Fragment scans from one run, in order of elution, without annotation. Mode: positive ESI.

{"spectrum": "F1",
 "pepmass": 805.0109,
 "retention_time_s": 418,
 "mz": [104.0904, 229.1103, 290.1548, 394.0765, 485.2607, 505.3420, 518.2888, 522.3579, 535.3208, 536.3700, 544.3362, 545.3387, 546.3407, 547.3368, 572.3537, 573.3767, 575.2919, 686.8601],
 "intensity": [16, 8, 9, 7, 22, 12, 7, 18, 8, 7, 100, 42, 10, 8, 10, 8, 7, 9]}

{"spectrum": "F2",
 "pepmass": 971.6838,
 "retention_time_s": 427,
 "mz": [104.0898, 295.1916, 345.2153, 381.2117, 422.2911, 463.9891, 464.3091, 506.3557, 507.3570, 508.3743, 508.4654, 509.3781, 522.3539, 529.3324, 530.3500, 531.3660, 556.3028, 839.4856],
 "intensity": [33, 10, 11, 10, 11, 9, 27, 25, 17, 100, 10, 29, 22, 9, 26, 12, 12, 11]}

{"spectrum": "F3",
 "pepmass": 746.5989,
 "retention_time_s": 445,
 "mz": [104.0910, 105.0874, 130.0733, 148.9886, 184.0620, 185.0620, 186.0658, 265.2448, 267.2759, 288.2211, 332.1659, 339.2896, 363.9796, 544.3527, 603.5228, 604.5270, 605.5465, 636.2405],
 "intensity": [7, 7, 8, 7, 100, 13, 12, 9, 7, 8, 8, 7, 7, 8, 10, 8, 8, 7]}

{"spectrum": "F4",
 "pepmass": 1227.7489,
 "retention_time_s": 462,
 "mz": [134.9894, 159.0765, 204.0750, 338.3390, 366.1349, 367.1360, 368.1302, 409.1668, 433.1404, 456.1009, 520.5131, 532.3731, 545.4454, 590.3221, 759.5635, 783.4046, 786.4890, 928.7090],
 "intensity": [9, 9, 19, 10, 100, 26, 13, 12, 9, 9, 16, 14, 10, 9, 9, 10, 11, 11]}

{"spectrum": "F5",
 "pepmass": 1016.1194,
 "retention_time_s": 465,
 "mz": [104.0891, 120.0641, 169.1510, 204.0818, 215.1299, 216.1310, 314.2132, 435.2327, 477.2197, 515.3245, 516.2591, 533.3746, 605.0285, 647.3605, 816.0032, 854.4874, 871.9445, 881.4090],
 "intensity": [15, 12, 10, 10, 100, 30, 12, 10, 14, 10, 10, 14, 10, 13, 10, 11, 10, 10]}

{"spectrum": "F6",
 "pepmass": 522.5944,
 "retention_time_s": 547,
 "mz": [104.0891, 106.0373, 111.1148, 129.0369, 142.0438, 154.9984, 168.0307, 184.0618, 270.3140, 273.0498, 302.1868, 311.0773, 325.2138, 339.2959, 429.1534, 463.6640, 520.5931, 522.5927],
 "intensity": [13, 15, 15, 13, 16, 11, 12, 26, 21, 13, 11, 14, 13, 13, 11, 20, 14, 100]}

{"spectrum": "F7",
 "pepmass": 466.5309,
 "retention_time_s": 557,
 "mz": [44.9525, 97.0477, 102.0484, 156.9999, 176.8648, 183.0277, 200.2405, 209.0851, 213.9599, 235.9953, 238.0766, 295.3067, 302.2146, 312.3235, 319.1835, 323.1702, 409.2197, 466.5325],
 "intensity": [12, 17, 10, 12, 13, 13, 14, 11, 12, 14, 15, 14, 16, 17, 13, 11, 11, 100]}

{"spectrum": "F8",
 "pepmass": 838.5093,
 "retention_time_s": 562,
 "mz": [97.0790, 112.9985, 184.0614, 370.7661, 632.1061, 651.5505, 653.5827, 654.5500, 655.5547, 710.1824, 722.4705, 754.5560, 776.5889, 777.6199, 780.5565, 780.6318, 782.5539, 835.6561],
 "intensity": [19, 19, 100, 18, 19, 23, 23, 18, 22, 20, 17, 22, 20, 19, 48, 23, 34, 27]}

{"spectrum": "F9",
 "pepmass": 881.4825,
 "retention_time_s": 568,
 "mz": [104.0870, 184.0626, 213.1115, 283.0102, 305.9730, 306.0175, 306.9794, 307.0130, 537.3423, 603.5377, 605.5452, 754.5317, 755.5382, 756.5431, 759.6246, 825.4456, 879.7278, 881.4882],
 "intensity": [14, 100, 14, 15, 91, 19, 28, 17, 15, 18, 29, 16, 17, 20, 14, 15, 18, 17]}

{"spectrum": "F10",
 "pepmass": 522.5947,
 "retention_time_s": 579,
 "mz": [99.1033, 184.0375, 185.0638, 206.0802, 239.2188, 252.9012, 257.1744, 268.2941, 270.3086, 282.9433, 283.3046, 296.2480, 298.3354, 311.2911, 339.1734, 340.2949, 412.3579, 522.5927],
 "intensity": [7, 8, 6, 6, 6, 6, 6, 8, 8, 6, 6, 7, 9, 6, 6, 7, 7, 100]}

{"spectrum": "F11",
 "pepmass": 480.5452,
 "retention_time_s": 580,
 "mz": [86.0765, 89.0403, 107.0305, 147.9953, 175.0213, 183.0463, 208.0799, 212.1547, 218.0706, 226.0363, 239.0835, 254.3036, 285.9998, 292.1120, 335.3582, 466.4631, 477.3888, 480.5481],
 "intensity": [9, 7, 8, 8, 8, 8, 9, 10, 7, 7, 8, 10, 7, 8, 10, 9, 9, 100]}

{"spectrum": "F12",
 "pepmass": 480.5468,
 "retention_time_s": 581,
 "mz": [98.0806, 171.0385, 184.8799, 213.2217, 217.0503, 220.1984, 225.0289, 226.0902, 230.2312, 235.1987, 245.9034, 299.0536, 300.0445, 301.0577, 311.2882, 393.0276, 436.4859, 480.5462],
 "intensity": [7, 8, 7, 7, 7, 7, 8, 9, 7, 7, 7, 13, 8, 8, 9, 8, 8, 100]}

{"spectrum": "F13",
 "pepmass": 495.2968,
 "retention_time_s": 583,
 "mz": [116.9744, 123.0662, 134.9895, 184.0606, 186.9917, 240.2562, 242.8320, 270.3104, 283.2602, 326.1070, 354.9717, 362.1978, 363.1961, 364.1845, 418.3704, 479.2324, 492.5609, 495.2948],
 "intensity": [6, 8, 15, 6, 6, 7, 7, 7, 10, 8, 7, 9, 13, 7, 7, 7, 8, 100]}

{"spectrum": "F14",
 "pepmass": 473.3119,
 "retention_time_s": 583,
 "mz": [116.0516, 192.8823, 242.0993, 249.0589, 250.0598, 251.0741, 251.1150, 305.1251, 306.1223, 326.2849, 340.3277, 361.1851, 361.9875, 362.1893, 417.2443, 471.3261, 471.3612, 473.3057],
 "intensity": [14, 13, 13, 39, 22, 12, 12, 85, 27, 18, 15, 100, 13, 31, 19, 13, 15, 20]}

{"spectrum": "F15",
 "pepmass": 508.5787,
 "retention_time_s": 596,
 "mz": [138.8890, 149.1201, 177.1004, 178.1603, 231.2705, 239.1456, 255.2848, 256.2557, 284.1961, 284.2876, 346.7840, 381.3873, 389.3248, 396.1560, 506.1786, 506.3620, 506.5625, 508.5766],
 "intensity": [12, 13, 12, 12, 13, 13, 12, 15, 13, 18, 14, 12, 14, 11, 13, 13, 15, 100]}

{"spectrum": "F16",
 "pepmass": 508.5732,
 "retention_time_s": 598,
 "mz": [78.8752, 80.9244, 114.0790, 123.0862, 135.1005, 143.9958, 160.0688, 172.0703, 254.1961, 254.2880, 274.2568, 284.2820, 352.2956, 362.3623, 367.2985, 376.2138, 449.2436, 508.5797],
 "intensity": [11, 11, 10, 14, 11, 15, 12, 14, 11, 10, 10, 10, 18, 10, 13, 11, 10, 100]}

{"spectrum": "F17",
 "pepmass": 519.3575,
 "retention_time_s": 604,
 "mz": [102.0202, 119.9847, 120.0639, 147.0415, 174.0770, 177.0576, 195.0558, 203.0893, 206.0514, 268.2933, 292.2922, 309.2466, 326.2824, 416.3539, 473.3561, 502.3541, 517.4385, 519.3586],
 "intensity": [26, 25, 30, 26, 35, 21, 22, 22, 39, 63, 29, 27, 100, 30, 31, 24, 21, 46]}

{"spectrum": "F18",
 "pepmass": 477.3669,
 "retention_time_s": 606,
 "mz": [90.9587, 135.0635, 135.1005, 140.0346, 140.0605, 147.0465, 216.9146, 217.0329, 242.2728, 251.1184, 256.2613, 257.2513, 259.9398, 270.3041, 273.1223, 284.2996, 307.9648, 421.1893],
 "intensity": [59, 51, 47, 51, 64, 60, 57, 49, 100, 47, 54, 57, 47, 48, 47, 58, 49, 61]}

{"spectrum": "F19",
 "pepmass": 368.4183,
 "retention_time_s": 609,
 "mz": [95.0328, 103.9876, 121.0475, 124.0695, 179.1137, 184.8717, 195.1084, 196.7782, 202.8877, 240.1574, 252.7336, 255.1634, 271.1606, 309.0957, 315.2352, 324.3232, 349.1972, 368.4181],
 "intensity": [6, 10, 8, 7, 7, 6, 7, 7, 9, 9, 8, 7, 7, 7, 6, 6, 7, 100]}

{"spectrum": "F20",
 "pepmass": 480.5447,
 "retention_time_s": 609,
 "mz": [88.0602, 101.1144, 128.0922, 181.0746, 213.1054, 228.2144, 228.2504, 238.9635, 254.2806, 256.2560, 298.3181, 308.7812, 319.0552, 344.3994, 354.3612, 401.3312, 441.2911, 480.5426],
 "intensity": [13, 10, 10, 13, 10, 12, 11, 10, 19, 13, 11, 10, 11, 10, 13, 16, 28, 100]}

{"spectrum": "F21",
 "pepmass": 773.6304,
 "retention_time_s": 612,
 "mz": [86.0785, 163.9971, 184.0622, 185.0639, 185.1099, 194.9893, 216.9165, 224.9230, 235.1165, 247.1114, 417.2045, 421.1769, 426.8422, 441.3008, 442.3033, 503.3416, 633.5195, 731.5101],
 "intensity": [12, 17, 100, 10, 9, 8, 8, 9, 9, 8, 8, 8, 8, 11, 9, 9, 9, 9]}

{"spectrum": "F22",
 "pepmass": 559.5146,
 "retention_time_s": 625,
 "mz": [137.1160, 158.9536, 162.0341, 162.9845, 176.0545, 181.0640, 190.0133, 216.9126, 233.1695, 302.8056, 315.2213, 333.1812, 342.8040, 441.2960, 456.2710, 461.3039, 523.4292, 559.5118],
 "intensity": [11, 10, 10, 11, 10, 9, 9, 12, 9, 12, 14, 10, 11, 10, 12, 10, 9, 100]}

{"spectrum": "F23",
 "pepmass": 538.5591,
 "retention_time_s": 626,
 "mz": [132.9734, 160.8340, 184.8770, 190.0048, 207.0887, 213.0734, 264.2641, 266.2740, 270.2999, 270.9576, 282.2727, 284.2813, 296.9016, 299.3004, 300.2955, 379.3195, 400.0377, 536.6073],
 "intensity": [15, 17, 14, 15, 16, 14, 14, 14, 16, 16, 100, 27, 15, 23, 13, 14, 13, 54]}

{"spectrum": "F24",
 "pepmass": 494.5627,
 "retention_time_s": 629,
 "mz": [121.0848, 176.0539, 206.8916, 222.0017, 241.2124, 244.0334, 253.0309, 254.2847, 285.8030, 299.3356, 308.2786, 363.1627, 364.1656, 365.0653, 369.2210, 485.4057, 492.5224, 494.5639],
 "intensity": [10, 12, 14, 11, 10, 9, 9, 8, 11, 8, 8, 14, 11, 8, 9, 10, 10, 100]}

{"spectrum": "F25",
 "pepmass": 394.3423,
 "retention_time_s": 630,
 "mz": [90.9585, 103.9967, 106.0537, 133.0264, 134.0820, 135.0897, 148.1043, 163.0404, 211.0011, 214.1052, 228.0465, 272.1997, 288.1167, 308.2299, 323.2563, 335.1365, 345.3412, 394.3426],
 "intensity": [8, 8, 9, 7, 47, 8, 7, 8, 9, 8, 7, 8, 7, 9, 8, 8, 8, 100]}

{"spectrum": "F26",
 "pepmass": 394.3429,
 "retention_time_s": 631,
 "mz": [55.0315, 75.9121, 90.9568, 133.8923, 134.0051, 134.0845, 134.9873, 158.9489, 184.8717, 224.9410, 242.1893, 251.1625, 320.1823, 324.2468, 339.1188, 355.2492, 388.0974, 394.3426],
 "intensity": [12, 8, 9, 8, 15, 28, 7, 8, 8, 11, 7, 7, 7, 12, 9, 7, 10, 100]}

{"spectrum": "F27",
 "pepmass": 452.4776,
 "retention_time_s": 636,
 "mz": [90.9605, 109.0848, 120.9732, 150.9973, 158.1376, 177.0999, 216.9096, 219.0758, 233.0176, 278.9049, 284.2958, 324.9339, 329.1041, 408.4554, 450.2380, 450.4901, 450.7377, 452.4765],
 "intensity": [15, 14, 12, 16, 12, 16, 30, 16, 13, 15, 13, 12, 16, 22, 24, 15, 14, 100]}

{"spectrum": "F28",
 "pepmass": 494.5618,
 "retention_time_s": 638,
 "mz": [123.0615, 129.0501, 150.9751, 162.0362, 162.9809, 176.0698, 184.8756, 228.2171, 242.2738, 254.2715, 270.3130, 283.9402, 307.0992, 333.0825, 340.1766, 393.2041, 452.4722, 494.5611],
 "intensity": [5, 6, 5, 10, 5, 6, 9, 5, 5, 5, 7, 5, 5, 5, 5, 5, 9, 100]}

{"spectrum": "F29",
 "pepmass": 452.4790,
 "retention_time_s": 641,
 "mz": [96.0630, 97.0849, 102.0705, 156.1217, 200.1907, 211.0328, 215.0167, 228.2232, 245.2181, 256.2557, 256.7858, 284.2827, 312.3292, 322.2130, 352.3586, 420.9077, 450.7466, 452.4779],
 "intensity": [4, 4, 4, 4, 14, 4, 5, 18, 4, 9, 4, 4, 4, 5, 4, 5, 6, 100]}

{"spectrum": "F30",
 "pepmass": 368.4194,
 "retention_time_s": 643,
 "mz": [87.9573, 107.9520, 133.0539, 134.9895, 139.0622, 151.9640, 184.8719, 223.0456, 244.2043, 254.1770, 262.0627, 268.2943, 283.1810, 283.3115, 324.3220, 325.1744, 366.1373, 368.4210],
 "intensity": [9, 8, 11, 11, 11, 9, 17, 10, 13, 8, 9, 8, 10, 9, 22, 11, 8, 100]}

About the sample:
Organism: Homo sapiens
Instrument: maXis
Study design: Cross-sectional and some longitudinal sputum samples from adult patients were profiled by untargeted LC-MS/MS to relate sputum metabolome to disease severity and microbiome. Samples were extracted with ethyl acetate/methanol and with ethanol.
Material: sputum
Method: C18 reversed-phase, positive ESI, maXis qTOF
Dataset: Cross Sectional CF Sputum Samples
Repository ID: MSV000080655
